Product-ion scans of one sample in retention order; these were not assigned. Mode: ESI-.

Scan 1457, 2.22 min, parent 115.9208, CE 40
BIG PEAKS (above 30% of base peak) at m/z 99.9257,115.9207.

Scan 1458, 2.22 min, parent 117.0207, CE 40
BIG PEAKS (above 30% of base peak) at m/z 99.9259.
MID-SIZE PEAKS (5-30%) at m/z 117.0208.

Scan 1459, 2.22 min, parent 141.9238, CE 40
BIG PEAKS (above 30% of base peak) at m/z 59.0137,60.0172,99.9257,141.9244.
MID-SIZE PEAKS (5-30%) at m/z 97.9312.

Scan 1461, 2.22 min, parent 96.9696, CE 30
BIG PEAKS (above 30% of base peak) at m/z 78.9589,96.9697.

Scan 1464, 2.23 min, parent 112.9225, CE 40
BIG PEAKS (above 30% of base peak) at m/z 68.9958.
MID-SIZE PEAKS (5-30%) at m/z 56.9084,112.9229.

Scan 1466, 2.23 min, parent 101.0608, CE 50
BIG PEAKS (above 30% of base peak) at m/z 100.9335,100.9465,101.0609.
MID-SIZE PEAKS (5-30%) at m/z 99.9263,100.9259.

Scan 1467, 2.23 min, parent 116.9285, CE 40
BIG PEAKS (above 30% of base peak) at m/z 90.0099,100.9259.
MID-SIZE PEAKS (5-30%) at m/z 64.0067,66.0096,74.0247,81.0445.

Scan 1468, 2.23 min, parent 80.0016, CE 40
BIG PEAKS (above 30% of base peak) at m/z 80.0016.
SMALL PEAKS (below 5%) at m/z 78.4977.

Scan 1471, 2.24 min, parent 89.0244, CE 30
BIG PEAKS (above 30% of base peak) at m/z 89.0244.
SMALL PEAKS (below 5%) at m/z 59.2735.

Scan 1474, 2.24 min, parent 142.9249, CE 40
BIG PEAKS (above 30% of base peak) at m/z 142.9249.
SMALL PEAKS (below 5%) at m/z 59.0138,100.9332,126.1079.

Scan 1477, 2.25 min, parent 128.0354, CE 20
BIG PEAKS (above 30% of base peak) at m/z 128.0353.
SMALL PEAKS (below 5%) at m/z 99.9942,113.8531.

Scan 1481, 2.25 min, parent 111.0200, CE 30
BIG PEAKS (above 30% of base peak) at m/z 111.0200.
MID-SIZE PEAKS (5-30%) at m/z 65.9525.

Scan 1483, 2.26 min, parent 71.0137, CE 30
BIG PEAKS (above 30% of base peak) at m/z 63.0476,71.0140.

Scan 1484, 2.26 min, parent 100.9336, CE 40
BIG PEAKS (above 30% of base peak) at m/z 100.9337.
SMALL PEAKS (below 5%) at m/z 57.0352,83.9308.

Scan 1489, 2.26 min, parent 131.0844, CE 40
BIG PEAKS (above 30% of base peak) at m/z 85.0852.

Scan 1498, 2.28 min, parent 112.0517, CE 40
BIG PEAKS (above 30% of base peak) at m/z 97.9312.
MID-SIZE PEAKS (5-30%) at m/z 52.8053,67.8559.

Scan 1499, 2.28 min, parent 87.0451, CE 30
BIG PEAKS (above 30% of base peak) at m/z 66.6995,87.0453.

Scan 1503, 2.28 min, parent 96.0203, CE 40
BIG PEAKS (above 30% of base peak) at m/z 96.0205.

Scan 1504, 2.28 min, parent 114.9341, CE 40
BIG PEAKS (above 30% of base peak) at m/z 114.9342.
MID-SIZE PEAKS (5-30%) at m/z 97.9314,99.9260.
SMALL PEAKS (below 5%) at m/z 60.9206,71.0502,84.9386,86.9546,100.0029,112.0895.

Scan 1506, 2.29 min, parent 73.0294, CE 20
BIG PEAKS (above 30% of base peak) at m/z 56.8676,59.8658.

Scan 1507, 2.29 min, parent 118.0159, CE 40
BIG PEAKS (above 30% of base peak) at m/z 100.9260,118.0158.
MID-SIZE PEAKS (5-30%) at m/z 66.0098,74.0248,90.0098,101.9243.

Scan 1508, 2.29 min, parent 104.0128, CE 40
BIG PEAKS (above 30% of base peak) at m/z 104.0128.
MID-SIZE PEAKS (5-30%) at m/z 56.9294.
SMALL PEAKS (below 5%) at m/z 80.2127.

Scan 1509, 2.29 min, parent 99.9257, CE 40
BIG PEAKS (above 30% of base peak) at m/z 99.9258.
SMALL PEAKS (below 5%) at m/z 51.7941,52.9924,66.1620,90.5822.

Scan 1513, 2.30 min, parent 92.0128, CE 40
BIG PEAKS (above 30% of base peak) at m/z 65.0147,66.0099.

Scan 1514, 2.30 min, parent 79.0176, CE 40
BIG PEAKS (above 30% of base peak) at m/z 79.0175.
MID-SIZE PEAKS (5-30%) at m/z 50.9679,53.5369,56.6694,58.3332.

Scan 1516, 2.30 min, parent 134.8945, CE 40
BIG PEAKS (above 30% of base peak) at m/z 134.8948.
SMALL PEAKS (below 5%) at m/z 66.0098,93.0208,99.9260,108.0317.

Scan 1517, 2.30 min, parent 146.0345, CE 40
BIG PEAKS (above 30% of base peak) at m/z 61.9884,66.0097,146.0359.
MID-SIZE PEAKS (5-30%) at m/z 92.0133,93.0208,118.0164,119.0238.

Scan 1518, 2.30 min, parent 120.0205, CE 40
BIG PEAKS (above 30% of base peak) at m/z 93.0206.
MID-SIZE PEAKS (5-30%) at m/z 61.9883,66.0098.

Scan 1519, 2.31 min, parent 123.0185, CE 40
BIG PEAKS (above 30% of base peak) at m/z 79.9573,94.9811,123.0190.
MID-SIZE PEAKS (5-30%) at m/z 83.0004.

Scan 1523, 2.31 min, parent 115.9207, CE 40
BIG PEAKS (above 30% of base peak) at m/z 115.9208.
MID-SIZE PEAKS (5-30%) at m/z 99.9259.

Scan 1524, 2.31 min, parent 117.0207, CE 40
BIG PEAKS (above 30% of base peak) at m/z 99.9258.
MID-SIZE PEAKS (5-30%) at m/z 117.0207.

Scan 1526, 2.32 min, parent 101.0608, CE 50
BIG PEAKS (above 30% of base peak) at m/z 101.0609.
MID-SIZE PEAKS (5-30%) at m/z 83.9309.

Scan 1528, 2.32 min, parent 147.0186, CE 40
BIG PEAKS (above 30% of base peak) at m/z 61.9883.

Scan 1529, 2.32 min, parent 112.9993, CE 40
BIG PEAKS (above 30% of base peak) at m/z 68.9958,112.9993.

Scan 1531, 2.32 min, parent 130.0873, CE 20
BIG PEAKS (above 30% of base peak) at m/z 130.0874.
SMALL PEAKS (below 5%) at m/z 130.0546,130.0616,130.1126,130.1274.

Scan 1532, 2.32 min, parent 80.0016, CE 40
BIG PEAKS (above 30% of base peak) at m/z 80.0016.
SMALL PEAKS (below 5%) at m/z 60.2255,75.2931.

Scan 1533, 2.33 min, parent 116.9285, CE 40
BIG PEAKS (above 30% of base peak) at m/z 90.0099,100.9259.
MID-SIZE PEAKS (5-30%) at m/z 66.0098,74.0247.

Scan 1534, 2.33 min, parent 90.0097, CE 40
BIG PEAKS (above 30% of base peak) at m/z 90.0099.
MID-SIZE PEAKS (5-30%) at m/z 61.2144,65.8203,65.9988,72.8706,80.4136.

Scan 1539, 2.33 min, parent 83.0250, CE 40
BIG PEAKS (above 30% of base peak) at m/z 83.0252.
MID-SIZE PEAKS (5-30%) at m/z 52.1724,58.9354,71.8384.

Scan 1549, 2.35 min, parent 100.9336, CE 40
BIG PEAKS (above 30% of base peak) at m/z 100.9339.
MID-SIZE PEAKS (5-30%) at m/z 57.0348.

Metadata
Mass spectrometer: Thermo Orbitrap Exploris 120
Run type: pooled QC
Sample: material: Colon; chromatography: HILIC; Atlantis Premier BEH Z-HILIC Column (2.1 × 100 mm, 1.7 μm)
Dataset: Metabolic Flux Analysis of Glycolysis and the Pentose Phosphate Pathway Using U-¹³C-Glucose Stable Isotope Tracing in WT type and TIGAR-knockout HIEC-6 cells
